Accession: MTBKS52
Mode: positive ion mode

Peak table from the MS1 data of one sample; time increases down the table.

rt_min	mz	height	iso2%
2.22	154.995	8.8e0	-
2.23	145.928	1.3e1	-
2.27	128.950	3.9e1	-
2.27	203.142	3.3e1	-
2.27	491.201	9.5e0	-
2.28	203.136	2.6e1	-
2.28	149.955	7.0e0	-
2.30	111.985	7.1e0	-
2.31	158.006	2.4e1	-
2.32	203.049	1.0e1	-
2.32	110.022	6.1e0	-
2.33	182.971	7.1e0	-
2.34	117.936	1.1e1	-
2.34	169.974	8.1e0	-
2.35	142.962	6.5e0	-
2.36	283.132	3.0e1	-
2.36	120.084	7.1e0	-
2.36	130.052	6.1e0	-
2.38	111.019	1.7e1	-
2.38	139.028	1.4e1	-
2.38	154.993	8.1e0	-
2.38	158.005	2.8e1	-
2.39	130.009	8.9e0	-
2.39	100.506	8.1e0	-
2.39	268.116	6.1e0	-
2.43	102.089	8.1e0	-
2.43	171.989	6.5e0	-
2.44	114.975	1.5e1	-
2.44	121.088	7.1e0	-
2.45	156.966	6.1e0	-
2.46	102.015	1.1e1	-
2.47	143.957	9.1e0	-
2.50	155.001	9.9e0	-
2.51	111.022	1.4e1	-
2.51	102.013	9.1e0	-
2.52	116.070	1.7e1	-
2.53	110.021	8.1e0	-
2.54	247.961	3.3e1	-
2.54	186.958	2.7e1	-
2.54	171.992	6.1e0	-
2.56	149.060	4.6e1	-
2.56	103.057	3.8e1	-
2.57	107.048	2.1e1	-
2.58	112.954	1.2e1	-
2.60	130.969	5.0e1	-
2.60	112.017	1.3e1	-
2.60	219.135	1.2e1	-
2.61	434.161	2.8e1	-
2.61	149.945	5.8e0	-
2.62	115.966	1.4e1	-
2.62	130.014	1.2e1	-
2.62	100.509	8.1e0	-
2.62	159.960	6.1e0	-
2.63	452.182	1.1e1	-
2.66	308.094	2.8e1	-
2.66	370.003	3.9e1	-
2.67	130.005	1.1e1	-
2.68	137.028	1.2e1	-
2.69	332.189	8.1e0	-
2.70	165.052	1.4e1	-
2.71	110.020	8.1e0	-
2.71	128.953	5.1e1	-
2.71	100.510	8.1e0	-
2.72	221.120	3.5e1	-
2.72	158.073	9.7e0	-
2.73	422.158	2.1e1	-
2.74	132.104	8.1e0	-
2.76	112.075	6.1e0	-
2.77	111.020	2.2e1	-
2.77	251.068	7.1e0	-
2.77	279.136	1.9e1	-
2.77	100.508	1.0e1	-
2.77	115.966	9.1e0	-
2.77	247.136	8.1e0	-
2.79	208.948	7.5e0	-
2.80	143.957	1.0e1	-
2.80	231.966	9.0e0	-
2.82	141.964	5.0e1	-
2.84	102.090	8.1e0	-
2.85	143.966	8.9e0	-
2.86	145.927	1.5e1	-
2.86	110.020	1.1e1	-
2.87	159.028	1.6e1	-
2.87	139.965	6.8e0	-
2.88	130.014	1.4e1	-
2.88	128.952	4.8e1	-
2.88	139.027	7.1e0	-
2.91	231.169	2.4e1	-
2.91	142.957	6.1e0	-
2.93	158.003	2.7e1	-
2.93	135.101	1.6e1	-
2.93	320.144	8.1e0	-
2.93	111.021	3.0e1	-
2.93	166.083	6.1e0	-
2.94	112.014	1.4e1	-
2.95	169.981	6.1e0	-
2.96	110.015	9.1e0	-
2.97	332.220	1.3e1	-
2.98	145.934	2.0e1	-
2.98	111.980	1.4e1	-
2.99	186.957	3.0e1	-
3.00	115.968	1.5e1	-
3.02	156.970	1.2e1	-
3.04	128.952	4.7e1	-
3.04	100.508	9.1e0	-
3.04	169.980	1.0e1	-
3.04	146.065	6.1e0	-
3.06	143.044	6.1e0	-
3.09	114.969	1.5e1	-
3.09	231.174	5.0e1	-
3.09	326.209	7.1e0	-
3.10	111.023	2.7e1	-
3.10	112.020	9.2e0	-
3.11	229.156	4.2e1	-
3.11	182.979	1.4e1	-
3.12	102.014	1.7e1	-
3.12	230.154	8.1e0	-
3.12	157.081	6.9e0	-
3.13	110.019	1.1e1	-
3.14	141.960	5.0e1	-
3.15	700.160	2.4e1	-
3.16	158.002	2.8e1	-
3.17	143.966	6.1e0	-
3.19	186.958	3.2e1	-
3.20	112.019	1.1e1	-
3.20	120.086	6.1e0	-
3.20	236.936	6.1e0	-
3.20	112.960	1.5e1	-
3.20	145.931	1.2e1	-
3.22	116.978	6.7e0	-
3.23	113.060	1.0e1	-
3.24	483.047	3.8e1	-
3.24	207.068	2.8e1	-
3.24	165.049	8.5e0	-
3.25	307.168	4.9e1	-
3.26	130.011	1.6e1	-
3.26	166.083	1.0e1	-
3.27	727.213	1.5e1	-
3.30	117.933	8.2e0	-
3.30	139.022	6.1e0	-
3.31	114.975	1.4e1	-
3.31	338.083	1.6e1	-
3.32	100.510	8.1e0	-
3.32	102.089	8.1e0	-
3.34	158.005	3.3e1	-
3.34	156.969	1.0e1	-
3.34	139.026	7.1e0	-
3.36	757.201	1.5e1	-
3.37	263.147	2.0e1	-
3.37	159.969	1.4e1	-
3.37	111.980	1.3e1	-
3.37	132.106	6.1e0	-
3.37	102.014	1.4e1	-
3.37	115.963	1.2e1	-
3.39	563.132	5.6e0	-
3.41	111.019	3.2e1	-
3.42	110.020	8.1e0	-
3.42	341.129	8.1e0	-
3.43	182.979	1.2e1	-
3.43	110.015	9.1e0	-
3.44	147.041	1.2e1	-
3.49	102.094	9.9e0	-
3.49	115.972	9.1e0	-
3.50	139.021	1.1e1	-
3.51	186.957	2.9e1	-
3.51	115.964	1.5e1	-
3.53	100.512	7.0e0	-
3.54	130.006	1.1e1	-
3.54	159.972	9.1e0	-
3.54	117.928	5.3e0	-
3.56	436.163	2.0e1	-
3.56	127.076	1.6e1	-
3.56	100.507	1.0e1	-
3.57	334.035	3.7e1	-
3.57	279.139	2.7e1	-
3.57	139.989	7.1e0	-
3.58	102.012	1.1e1	-
3.61	693.070	3.5e1	-
3.61	318.035	1.0e1	-
3.61	142.971	7.1e0	-
3.62	634.068	3.0e1	-
3.62	110.013	1.0e1	-
3.62	208.942	6.1e0	-
3.64	182.970	9.6e0	-
3.64	611.122	7.1e0	-
3.64	112.963	1.3e1	-
3.64	130.162	1.2e1	-
3.65	100.510	9.1e0	-
3.67	141.960	4.1e1	-
3.68	565.146	8.1e0	-
3.68	117.938	6.2e0	-
3.69	467.117	4.9e1	-
3.70	457.119	7.1e0	-
3.70	116.972	7.1e0	-
3.70	139.980	7.1e0	-
3.71	401.159	3.0e1	-
3.71	111.021	3.0e1	-
3.73	743.213	3.0e1	-
3.73	169.983	8.3e0	-
3.73	126.950	7.1e0	-
3.74	130.009	1.2e1	-
3.74	112.019	1.1e1	-
3.74	171.147	6.1e0	-
3.75	128.952	4.7e1	-
3.75	437.199	3.3e1	-
3.75	111.983	1.6e1	-
3.75	110.018	1.1e1	-
3.76	112.013	1.2e1	-
3.76	139.024	7.1e0	-
3.78	100.510	8.1e0	-
3.80	636.064	2.3e1	-
3.80	619.103	2.0e1	-
3.80	112.018	1.2e1	-
3.80	102.093	1.0e1	-
3.81	681.069	4.7e1	-
3.81	596.153	2.5e1	-
3.81	584.657	2.2e1	-
3.81	924.110	1.9e1	-
3.81	599.127	1.6e1	-
3.81	318.027	2.8e1	-
3.81	675.083	2.6e1	-
3.81	598.151	2.2e1	-
3.81	1185.252	2.2e1	-
3.81	339.040	1.3e1	-
3.81	610.635	1.2e1	-
3.82	318.037	2.2e1	-
3.82	629.130	1.5e1	-
3.83	171.997	1.2e1	-
3.83	156.966	9.1e0	-
3.84	611.128	1.3e1	-
3.85	102.015	1.0e1	-
3.85	182.986	9.1e0	-
3.86	608.105	4.5e1	-
3.87	128.956	4.3e1	-
3.87	597.142	2.9e1	-
3.87	338.547	2.9e1	-
3.87	683.062	1.0e1	-
3.87	115.968	8.5e0	-
3.88	599.590	1.2e1	-
3.89	186.955	3.0e1	-
3.91	158.005	2.2e1	-
3.92	209.160	3.4e1	-
3.92	328.037	2.1e1	-
3.92	145.933	1.3e1	-
3.92	130.007	9.7e0	-
3.92	209.154	4.0e1	-
3.92	186.960	2.4e1	-
3.93	723.098	1.9e1	-
3.93	611.544	1.5e1	-
3.94	667.092	2.6e1	-
3.94	659.139	1.4e1	-
3.94	754.078	8.9e0	-
3.95	516.137	1.2e1	-
3.95	448.097	1.1e1	-
3.95	139.026	6.1e0	-
3.96	627.157	2.8e1	-
3.96	117.930	7.2e0	-
3.97	640.262	1.7e1	-
3.98	130.009	1.7e1	-
3.99	422.156	4.8e1	-
3.99	111.984	1.6e1	-
3.99	114.974	1.5e1	-
4.02	111.019	2.8e1	-
4.02	110.018	1.3e1	-
4.03	141.960	3.9e1	-
4.04	652.803	5.0e1	-
4.04	370.043	1.5e1	-
4.05	158.010	2.5e1	-
4.05	159.960	5.9e0	-
4.06	246.192	1.2e1	-
4.07	1131.299	3.6e1	-
4.07	169.970	1.2e1	-
4.07	182.988	9.9e0	-
4.08	565.717	3.7e1	-
4.08	589.118	2.1e1	-
4.08	620.078	2.0e1	-
4.08	667.087	1.8e1	-
4.08	613.164	1.3e1	-
4.08	331.055	1.1e1	-
4.08	431.269	7.1e0	-
4.09	478.553	2.4e1	-
4.09	102.011	1.0e1	-
4.10	438.998	2.3e1	-
4.12	841.083	2.3e1	-
4.13	115.964	1.0e1	-
4.14	450.630	9.1e0	-
4.14	640.276	6.1e0	-
4.14	143.041	7.6e0	-
4.15	158.002	2.6e1	-
4.15	111.983	1.9e1	-
4.15	159.958	1.0e1	-
4.15	757.227	6.1e0	-
4.16	114.973	1.2e1	-
4.17	610.260	3.3e1	-
4.17	303.136	2.0e1	-
4.17	310.040	2.0e1	-
4.17	100.510	1.0e1	-
4.18	587.143	4.7e1	-
4.18	592.104	3.8e1	-
4.18	591.588	1.5e1	-
4.18	612.187	1.3e1	-
4.19	139.028	7.1e0	-
4.21	181.054	3.2e1	-
4.22	159.960	1.0e1	-
4.22	117.932	7.1e0	-
4.24	114.971	9.9e0	-
4.24	126.954	6.1e0	-
4.25	111.020	3.7e1	-
4.26	158.007	2.1e1	-
4.27	362.096	1.0e1	-
4.28	449.113	2.7e1	-
4.28	154.981	7.6e0	-
4.29	159.969	1.0e1	-
4.30	597.473	4.1e1	-
4.30	633.119	2.3e1	-
4.30	652.079	8.1e0	-
4.30	1244.241	3.8e1	-
4.30	102.015	1.8e1	-
4.30	636.219	1.1e1	-
4.31	689.089	7.1e0	-
4.32	130.970	4.9e1	-
4.32	612.167	1.5e1	-
4.33	279.167	1.4e1	-
4.33	110.017	1.2e1	-
4.33	171.992	1.1e1	-
4.33	143.955	8.1e0	-
4.34	117.959	1.2e1	-
4.34	100.508	1.2e1	-
4.35	611.165	3.1e1	-
4.35	593.163	1.7e1	-
4.36	186.956	4.4e1	-
4.36	158.005	3.3e1	-
4.36	115.970	1.4e1	-
4.36	154.975	1.2e1	-
4.37	141.960	3.9e1	-
4.37	114.968	1.3e1	-
4.40	130.966	4.8e1	-
4.40	664.070	4.3e1	-
4.40	812.118	3.6e1	-
4.40	169.978	1.5e1	-
4.40	102.092	6.1e0	-
4.41	566.166	3.7e1	-
4.42	842.124	2.3e1	-
4.42	143.042	1.0e1	-
4.43	819.182	4.9e1	-
4.43	647.156	4.1e1	-
4.44	657.151	1.5e1	-
4.44	802.179	1.4e1	-
4.46	422.064	6.1e0	-
4.48	130.007	1.3e1	-
4.49	737.081	3.0e1	-
4.49	112.015	2.5e1	-
4.50	141.956	3.7e1	-
4.52	483.246	3.7e1	-
4.52	143.038	6.7e0	-
4.52	171.993	1.0e1	-
4.53	111.019	3.9e1	-
4.53	802.224	1.6e1	-
4.53	115.965	1.5e1	-
4.53	110.021	1.2e1	-
4.53	514.898	1.2e1	-
4.54	653.127	1.8e1	-
4.54	597.188	7.9e0	-
4.55	596.157	3.3e1	-
4.55	715.142	1.5e1	-
4.56	279.174	5.0e1	-
4.57	577.158	2.0e1	-
4.59	609.186	2.0e1	-
4.59	111.983	1.6e1	-
4.59	344.251	1.0e1	-
4.59	756.326	1.0e1	-
4.60	114.969	1.1e1	-
4.61	159.965	1.7e1	-
4.61	100.508	9.1e0	-
4.61	139.019	6.1e0	-
4.62	581.144	1.4e1	-
4.63	163.135	1.7e1	-
4.63	171.998	1.6e1	-
4.63	110.017	1.4e1	-
4.64	112.016	2.1e1	-
4.65	141.959	4.3e1	-
4.65	554.209	1.1e1	-
4.65	111.519	7.1e0	-
4.66	359.138	2.3e1	-
4.67	323.129	5.1e1	-
4.67	669.171	3.0e1	-
4.67	156.975	9.3e0	-
4.68	595.160	4.6e1	-
4.71	158.003	3.3e1	-
4.71	130.008	1.6e1	-
4.74	186.958	3.7e1	-
4.74	736.396	1.4e1	-
4.74	316.041	1.0e1	-
4.75	102.011	1.6e1	-
4.76	655.186	3.0e1	-
4.76	340.084	1.3e1	-
4.76	115.966	1.3e1	-
4.77	112.959	1.4e1	-
4.77	169.981	1.3e1	-
4.79	186.955	3.9e1	-
